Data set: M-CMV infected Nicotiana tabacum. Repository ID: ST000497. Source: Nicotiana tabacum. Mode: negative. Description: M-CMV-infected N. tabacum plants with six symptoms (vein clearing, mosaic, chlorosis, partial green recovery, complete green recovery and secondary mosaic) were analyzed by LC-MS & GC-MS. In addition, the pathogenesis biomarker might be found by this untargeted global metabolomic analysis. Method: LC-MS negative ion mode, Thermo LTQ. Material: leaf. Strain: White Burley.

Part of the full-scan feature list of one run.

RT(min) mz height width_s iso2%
2.35 349.2 3.4e3 2 -
2.35 462.3 1.3e3 2 -
2.35 542.1 1.2e3 3 -
2.35 259.0 1.2e3 3 -
2.35 837.0 1.1e3 4 -
2.35 301.9 9.8e2 3 -
2.35 272.3 9.5e2 3 -
2.35 418.4 9.2e2 5 -
2.36 431.3 1.6e3 4 -
2.36 285.2 1.1e3 5 -
2.37 548.2 2.3e3 4 -
2.38 196.0 1.3e3 2 -
2.39 356.2 5.7e3 1 10
2.39 706.3 3.5e3 2 14
2.39 419.2 1.9e3 2 -
2.39 289.2 1.4e3 3 -
2.39 855.4 1.3e3 2 -
2.39 567.4 1.2e3 3 -
2.39 350.1 7.2e3 2 -
2.39 471.1 3.7e3 2 -
2.39 390.1 2.9e3 2 -
2.39 429.6 1.6e3 3 -
2.39 392.2 1.2e3 2 -
2.39 404.4 1.0e3 2 -
2.39 330.2 9.1e2 3 -
2.40 371.2 6.9e3 2 -
2.41 323.0 2.1e3 2 -
2.41 321.2 1.8e3 2 -
2.41 250.3 1.7e3 7 -
2.41 333.2 1.4e3 3 -
2.41 386.2 1.1e3 5 -
2.41 553.3 9.9e2 3 -
2.42 702.4 1.5e3 2 -
2.42 398.5 1.3e3 2 -
2.42 653.1 1.1e3 3 -
2.42 362.1 9.1e2 2 -
2.43 359.2 2.0e3 3 -
2.43 377.2 1.0e3 7 -
2.44 400.2 1.9e3 3 -
2.44 441.3 1.1e3 1 -
